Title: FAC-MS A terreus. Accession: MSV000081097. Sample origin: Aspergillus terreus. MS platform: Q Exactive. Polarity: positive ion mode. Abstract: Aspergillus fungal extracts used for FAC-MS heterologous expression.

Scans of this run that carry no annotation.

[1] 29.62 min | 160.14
# S [> 50 %]
133.0650, 59.0500
# W [≤ 10 %]
60.0534, 119.0859, 143.0857

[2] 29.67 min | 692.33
# S [> 50 %]
424.1875
# M [10–50 %]
253.1337, 327.1337, 425.1905
# W [≤ 10 %]
110.0717, 281.1289, 394.1770, 265.1336, 309.1219, 537.2343, 254.1373, 70.0660, 647.2830, 236.1075

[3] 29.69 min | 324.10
# S [> 50 %]
307.0717, 263.0819
# M [10–50 %]
149.0236, 274.0615, 249.0661, 235.0871, 214.1229, 308.0753
# W [≤ 10 %]
279.0767, 232.1336, 264.0855, 292.0715, 57.0708, 146.0239, 306.0876, 268.1086, 217.0974, 157.0497

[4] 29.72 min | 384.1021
# S [> 50 %]
249.0662, 56.0504, 384.1016
# M [10–50 %]
136.0429, 250.0699, 105.0340
# W [≤ 10 %]
366.1244, 304.1080, 134.0604, 106.0374, 260.0945, 86.0971, 161.0963, 135.0638, 57.0537, 323.1184, 365.1119, 268.1085

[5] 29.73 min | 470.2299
# S [> 50 %]
301.1914
# M [10–50 %]
437.2321, 258.1492, 244.1336
# W [≤ 10 %]
302.1949, 317.1859, 300.1835, 287.1757, 381.3152, 232.1208, 157.0499, 363.3052, 218.1179, 270.1487, 109.1016, 438.2358, 231.1129, 230.1176

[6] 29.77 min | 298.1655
# S [> 50 %]
203.1069, 263.1280
# M [10–50 %]
161.0599, 245.1175, 185.0962, 221.1173, 203.0707, 204.1104, 264.1315
# W [≤ 10 %]
213.0911, 246.1210, 198.0550, 163.0755, 196.1123, 69.0707, 224.1072, 171.0440, 149.0597

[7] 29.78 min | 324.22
# S [> 50 %]
249.0663, 307.0718, 149.0237, 263.0820
# M [10–50 %]
292.0721, 250.0698, 274.0618, 235.0870, 214.1230, 308.0749, 232.1337
# W [≤ 10 %]
264.0856, 57.0708, 279.0768, 293.0748, 146.0239, 275.0642, 86.0971

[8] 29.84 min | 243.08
# S [> 50 %]
225.0660, 243.0766
# W [≤ 10 %]
226.0696, 120.0447, 130.0865, 199.0867, 210.0763, 128.0709, 211.1077, 106.0292, 95.0861, 179.0813, 88.0399, 86.0972, 168.1020, 109.1017, 123.0809, 97.0654

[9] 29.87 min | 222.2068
# S [> 50 %]
149.0237
# M [10–50 %]
177.0550, 59.0501
# W [≤ 10 %]
109.1019, 103.0760, 178.1230, 101.0967, 205.0863

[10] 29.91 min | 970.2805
# S [> 50 %]
374.0773
# M [10–50 %]
418.0675, 417.0837, 346.0821
# W [≤ 10 %]
400.0569, 564.1522, 375.0798, 590.1298, 358.0823, 347.0903, 241.0614, 255.0402, 535.1503, 372.0623, 174.0554, 563.1436, 402.0725, 373.0674

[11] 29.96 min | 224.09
# S [> 50 %]
178.0864, 146.0602, 149.0235
# M [10–50 %]
150.0268
# W [≤ 10 %]
177.0548, 179.0897, 141.9588, 113.9641, 147.0635, 134.0966, 59.0500, 128.0497, 178.0592, 164.0707, 120.0810, 105.0339, 103.0758, 119.0732

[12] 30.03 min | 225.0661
# S [> 50 %]
146.0602, 178.0864
# M [10–50 %]
225.0660, 179.0898, 147.0634, 150.0269
# W [≤ 10 %]
149.0235, 105.0340, 134.0967, 128.0498, 164.0707, 119.0733, 120.0811, 118.0655, 95.0862, 109.1017, 105.0704, 113.9640

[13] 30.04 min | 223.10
# S [> 50 %]
149.0236, 178.0865
# M [10–50 %]
146.0603, 177.0550
# W [≤ 10 %]
59.0501, 150.0270, 134.0967, 141.9590, 223.0972, 128.0498, 113.9642, 103.0760, 120.0810, 164.0707, 135.0806, 205.0863

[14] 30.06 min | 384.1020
# S [> 50 %]
249.0661, 56.0504, 384.1015
# M [10–50 %]
136.0429, 105.0340, 250.0696
# W [≤ 10 %]
304.1078, 134.0603, 366.1228, 106.0374, 135.0636, 59.0500, 365.1117, 70.0660, 260.0948, 86.0970, 367.0744, 175.1119

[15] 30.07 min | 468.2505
# S [> 50 %]
301.1913, 331.2013
# M [10–50 %]
468.2505, 437.2315, 245.1286, 300.1834, 436.2241, 242.1177, 349.2117, 299.1757, 225.0660, 244.1334, 120.0448, 243.1343, 317.1859, 256.1327, 230.1179
# W [≤ 10 %]
270.1497

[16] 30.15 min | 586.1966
# S [> 50 %]
345.0999
# M [10–50 %]
309.1235, 225.0661
# W [≤ 10 %]
346.1036, 310.1270, 184.0736, 104.1073, 116.0711

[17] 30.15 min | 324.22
# S [> 50 %]
249.0660
# M [10–50 %]
292.0718, 149.0235, 250.0695
# W [≤ 10 %]
263.0818, 307.0714, 293.0754, 57.0708, 309.1470, 279.0762, 264.0845, 222.1605, 308.0742, 235.0865, 150.0268

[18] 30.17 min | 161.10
# S [> 50 %]
161.0963, 133.0650
# M [10–50 %]
59.0500
# W [≤ 10 %]
60.0534, 134.0683, 119.0859, 143.0857, 117.0703, 105.0704, 118.0737, 87.0447, 91.0548, 101.0602

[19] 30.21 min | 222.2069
# S [> 50 %]
149.0236
# M [10–50 %]
177.0549, 59.0500
# W [≤ 10 %]
205.0863, 103.0758, 186.0915, 101.0967, 178.1230

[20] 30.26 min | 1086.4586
# S [> 50 %]
110.0717
# M [10–50 %]
844.3289, 872.3235, 681.2657, 709.2639, 816.3384, 663.2568, 237.0985, 554.1927
# W [≤ 10 %]
526.1978, 471.1573, 265.0929, 826.3196, 301.1292, 273.1346, 282.1129, 572.2033, 83.0611

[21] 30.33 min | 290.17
# S [> 50 %]
249.0660
# M [10–50 %]
250.0695
# W [≤ 10 %]
247.0870, 130.0865, 128.0709

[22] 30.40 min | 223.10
# S [> 50 %]
149.0235
# M [10–50 %]
177.0548, 205.0861
# W [≤ 10 %]
59.0500, 150.0268, 178.0865, 146.0602, 223.0967, 141.9587, 113.9641, 103.0759, 177.0913

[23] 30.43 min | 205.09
# S [> 50 %]
149.0236, 163.0756
# M [10–50 %]
121.0652, 164.0790
# W [≤ 10 %]
57.0708, 150.0269, 205.0865, 122.0685, 87.0448, 121.0289, 109.1017, 163.9404, 129.0912, 109.0654, 81.0707, 169.0862, 187.1482, 151.1120

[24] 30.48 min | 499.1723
# S [> 50 %]
303.0655, 421.1288, 287.0706, 275.0703, 349.0710
# M [10–50 %]
61.0405, 343.0965, 327.1013, 172.0885, 259.0757, 105.0340, 315.1017, 321.0760, 203.0343, 389.1019, 58.0660, 331.0597, 422.1322

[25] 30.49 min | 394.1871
# S [> 50 %]
212.1072, 184.1123
# M [10–50 %]
249.0661, 256.1292, 213.1105
# W [≤ 10 %]
185.1156, 170.0966, 214.1227, 266.0925, 149.0236, 150.0268, 257.1329, 144.0658, 97.0654, 152.0708, 232.1336, 120.0812, 316.1511

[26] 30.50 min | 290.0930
# S [> 50 %]
249.0661
# M [10–50 %]
290.0926, 250.0695
# W [≤ 10 %]
247.0870

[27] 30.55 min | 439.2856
# S [> 50 %]
244.1335
# M [10–50 %]
245.1369, 282.1617, 265.1590, 81.0706, 225.0661, 293.1903
# W [≤ 10 %]
281.1539, 439.2855, 226.0698, 212.1071, 105.0340, 263.1433, 283.1685, 264.1510, 182.0452, 109.1017, 111.0809

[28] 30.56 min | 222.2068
# S [> 50 %]
149.0236
# M [10–50 %]
177.0549, 59.0500
# W [≤ 10 %]
205.0863, 105.0342, 178.1226

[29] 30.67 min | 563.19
# S [> 50 %]
249.0660, 380.1031
# M [10–50 %]
105.0340, 250.0695, 381.1066
# W [≤ 10 %]
352.1079, 146.0238, 276.0771, 120.0446, 127.1119, 353.1107, 353.0921, 221.1541, 193.1591, 106.0374, 222.1567, 149.0962, 165.1274

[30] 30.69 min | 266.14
# S [> 50 %]
248.0821, 266.1389, 249.0661, 238.0977
# M [10–50 %]
248.1282
# W [≤ 10 %]
249.0850, 250.0697, 205.0862, 239.1012, 98.9847, 120.0447, 250.1354, 105.0704, 88.0763, 249.1317

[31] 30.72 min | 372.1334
# S [> 50 %]
337.0973
# M [10–50 %]
249.0662, 338.1006
# W [≤ 10 %]
311.1181, 266.0928, 106.0657, 105.0340, 250.0698, 354.1233

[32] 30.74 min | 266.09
# S [> 50 %]
249.0661, 248.0822, 248.1284, 238.0978
# M [10–50 %]
266.0928, 205.0862
# W [≤ 10 %]
250.0696, 120.0449, 239.1013, 98.9848, 249.1318, 225.0661, 220.0969, 250.1357, 220.1336, 105.0706, 179.1068, 88.0764

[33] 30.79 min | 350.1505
# S [> 50 %]
332.1392
# M [10–50 %]
249.0662, 276.0771, 333.1427, 186.0917, 84.0815
# W [≤ 10 %]
74.0972, 350.1499, 250.0700, 85.0655, 334.0645, 147.0555, 257.1331, 121.0288, 120.0813, 289.1341, 97.0654, 277.0810

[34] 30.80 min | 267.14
# S [> 50 %]
267.1424, 248.1284
# M [10–50 %]
249.1319, 98.9848, 205.0863, 248.0822, 249.0661, 249.0856, 250.0697
# W [≤ 10 %]
238.0978, 239.1015, 206.0896, 220.0970, 123.0807, 179.1067, 120.0449, 220.1331, 233.1058

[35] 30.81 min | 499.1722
# S [> 50 %]
303.0656, 287.0706, 421.1292, 275.0706, 349.0705
# M [10–50 %]
61.0405, 327.1017, 343.0966, 203.0343, 259.0758, 321.0757, 172.0886, 315.1015, 389.1024, 422.1323, 344.1038, 331.0601, 58.0660

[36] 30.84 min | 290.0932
# S [> 50 %]
249.0662
# M [10–50 %]
290.0927, 250.0698
# W [≤ 10 %]
245.1288, 114.0918, 169.0863, 247.0869, 97.0654, 217.1342, 123.0811, 200.0935, 143.1070, 95.0862, 232.1333, 273.1237, 222.0763, 127.0757, 125.0965

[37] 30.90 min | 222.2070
# S [> 50 %]
149.0235
# M [10–50 %]
177.0549, 59.0500
# W [≤ 10 %]
205.1014, 186.0914, 119.0496, 205.0861, 103.0759

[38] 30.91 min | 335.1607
# S [> 50 %]
214.1229, 245.0924
# M [10–50 %]
196.1124
# W [≤ 10 %]
215.1264, 299.1394, 160.0758, 300.1472, 246.0959, 249.0660, 267.1124, 149.0236, 169.0762, 97.0655, 181.0889, 95.0861, 213.0662, 123.0808, 227.0816

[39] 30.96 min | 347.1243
# S [> 50 %]
120.0448, 210.0763
# M [10–50 %]
256.1295, 240.1346
# W [≤ 10 %]
158.0813, 211.0796, 121.0482, 316.1501, 116.0710, 98.0606, 92.0502, 97.0654, 123.0809, 95.0861, 169.0860, 195.0533, 88.0400, 109.1017

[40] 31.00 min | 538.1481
# S [> 50 %]
249.0661
# M [10–50 %]
264.0770, 380.1028, 405.0986, 276.0770, 319.0825, 337.0973, 105.0340, 379.1187
# W [≤ 10 %]
250.0695, 248.0822, 175.0506, 266.0924, 233.0714, 299.0619, 381.1067, 406.1014, 352.1083

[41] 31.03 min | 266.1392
# S [> 50 %]
266.1389
# M [10–50 %]
248.1284, 249.0661
# W [≤ 10 %]
205.0862, 248.0823, 250.0696, 249.1318, 98.9847, 238.0978, 220.0970, 179.1069, 220.1334, 225.0660, 206.0896, 189.1149, 177.0910

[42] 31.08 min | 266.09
# S [> 50 %]
249.0661, 248.1283
# M [10–50 %]
266.0928, 205.0862, 248.0822
# W [≤ 10 %]
250.0697, 238.0976, 98.9847, 220.0971, 249.1315, 179.1068, 225.0661, 220.1335, 88.0763, 177.0914

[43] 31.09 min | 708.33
# S [> 50 %]
424.1876, 86.0607
# M [10–50 %]
144.1020, 253.1338, 185.0983, 444.1590, 385.0852, 88.0400, 327.1348, 186.1067, 425.1909, 281.1287
# W [≤ 10 %]
531.1973, 265.1339, 60.0817, 445.1627, 590.2662, 225.1236

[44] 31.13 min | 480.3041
# S [> 50 %]
295.1768, 371.1927, 213.1236
# M [10–50 %]
116.0710, 372.1958
# W [≤ 10 %]
296.1804, 327.2029, 153.1025, 214.1275, 198.1239, 339.1664, 122.0718, 72.0816, 245.1502, 403.2201, 95.0862, 409.3105, 265.1121

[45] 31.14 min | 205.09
# S [> 50 %]
149.0236
# M [10–50 %]
123.1172
# W [≤ 10 %]
188.1073, 57.0708, 163.0756, 124.1205, 150.0269, 109.1017, 87.0448, 169.1225, 81.0705, 163.9404, 109.0654, 113.0602, 205.0873, 169.0865, 187.1483, 121.0289

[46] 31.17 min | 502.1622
# S [> 50 %]
105.0340
# M [10–50 %]
380.1240, 249.0662, 484.1511, 302.0925
# W [≤ 10 %]
314.0923, 344.1029, 362.1137, 95.0497, 502.1621, 132.0659, 104.1075, 381.1281, 114.0553, 106.0374, 326.0925, 301.1913, 278.0926

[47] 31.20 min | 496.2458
# S [> 50 %]
244.1336
# M [10–50 %]
302.1390, 260.1285, 333.2826
# W [≤ 10 %]
245.1372, 303.1420, 332.2799, 371.1936, 315.2724, 72.0815, 301.1921, 261.1315, 258.1491, 314.2683, 95.0862, 295.1765

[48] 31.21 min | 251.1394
# S [> 50 %]
177.1025, 209.1287
# M [10–50 %]
149.0236
# W [≤ 10 %]
178.1058, 59.0500, 210.1323, 74.0972, 149.1076, 177.0550, 152.0469, 150.0267, 233.1283, 120.0574

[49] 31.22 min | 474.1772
# S [> 50 %]
303.0654, 287.0706, 275.0705
# M [10–50 %]
349.0707, 259.0757, 203.0342, 321.0757, 288.0739, 304.0689, 331.0602
# W [≤ 10 %]
276.0743, 293.0811, 59.0500, 277.0854, 313.0495, 121.0287, 131.0494, 350.0741

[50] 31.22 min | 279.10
# S [> 50 %]
149.0235
# M [10–50 %]
279.0962
# W [≤ 10 %]
57.0708, 150.0268, 158.0531, 157.0498

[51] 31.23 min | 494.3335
# S [> 50 %]
332.2792
# M [10–50 %]
314.2690, 494.3334, 333.2828
# W [≤ 10 %]
296.2584, 476.3226, 301.1920, 315.2724, 61.0293, 270.2433, 72.0816, 85.0291, 116.0533, 86.0971, 97.0290, 73.0292, 249.0666, 97.0655

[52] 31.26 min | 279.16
# S [> 50 %]
149.0235
# W [≤ 10 %]
57.0708, 150.0268, 158.0531, 157.0498

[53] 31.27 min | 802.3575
# S [> 50 %]
366.1234
# M [10–50 %]
278.0927, 249.0660, 384.1344, 323.1177, 367.1263
# W [≤ 10 %]
261.0657, 324.1211, 279.0951, 385.1380

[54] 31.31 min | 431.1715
# S [> 50 %]
121.0287
# M [10–50 %]
173.0963, 153.0547, 135.0442, 191.1069, 131.0493
# W [≤ 10 %]
261.1122, 249.0663, 307.1329, 201.0910, 335.1281, 265.0613, 203.0339, 122.0320, 213.0912, 98.9847, 215.1067, 214.1229

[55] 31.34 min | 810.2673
# S [> 50 %]
366.1239
# M [10–50 %]
278.0929, 249.0663, 384.1347, 323.1177, 367.1273
# W [≤ 10 %]
261.0661, 385.1375, 225.0662, 136.0759, 279.0966

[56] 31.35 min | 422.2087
# S [> 50 %]
285.1600
# M [10–50 %]
72.0816, 286.1635
# W [≤ 10 %]
120.0448, 214.0865, 422.2083, 303.1706, 275.0703, 265.1590, 73.0849, 75.0448, 136.0758, 287.0702, 259.0757, 137.0792, 207.1171, 303.0655, 222.0960

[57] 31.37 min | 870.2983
# S [> 50 %]
203.0342, 409.1292, 391.1182
# M [10–50 %]
345.1118, 349.0705, 249.0398, 367.0812
# W [≤ 10 %]
303.0656, 221.0454, 363.1231, 317.1173, 410.1324, 392.1219, 329.1178, 159.0442, 204.0376, 173.0965, 321.0765

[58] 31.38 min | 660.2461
# S [> 50 %]
174.1002
# M [10–50 %]
281.1499, 280.1421, 366.1242, 278.0927
# W [≤ 10 %]
59.0739, 58.0660, 282.1536, 175.1037, 409.1296, 249.0667, 156.0897, 391.1181, 203.0343, 235.1443

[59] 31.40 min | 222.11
# S [> 50 %]
149.0235, 222.1127
# M [10–50 %]
186.0916, 177.0548, 59.0500
# W [≤ 10 %]
204.1022, 168.0811, 207.0892, 187.0950, 105.0340, 205.0864, 144.0808, 87.0447, 120.0448, 178.1230, 158.0967, 132.0447, 103.0758

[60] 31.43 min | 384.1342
# S [> 50 %]
366.1234, 249.0662
# M [10–50 %]
323.1180, 278.0927, 261.0662, 367.1270
# W [≤ 10 %]
250.0697, 324.1210, 107.0497, 147.0554, 384.1348, 279.0961, 136.0759, 132.0444, 91.0549, 118.0654, 233.0716, 120.0447
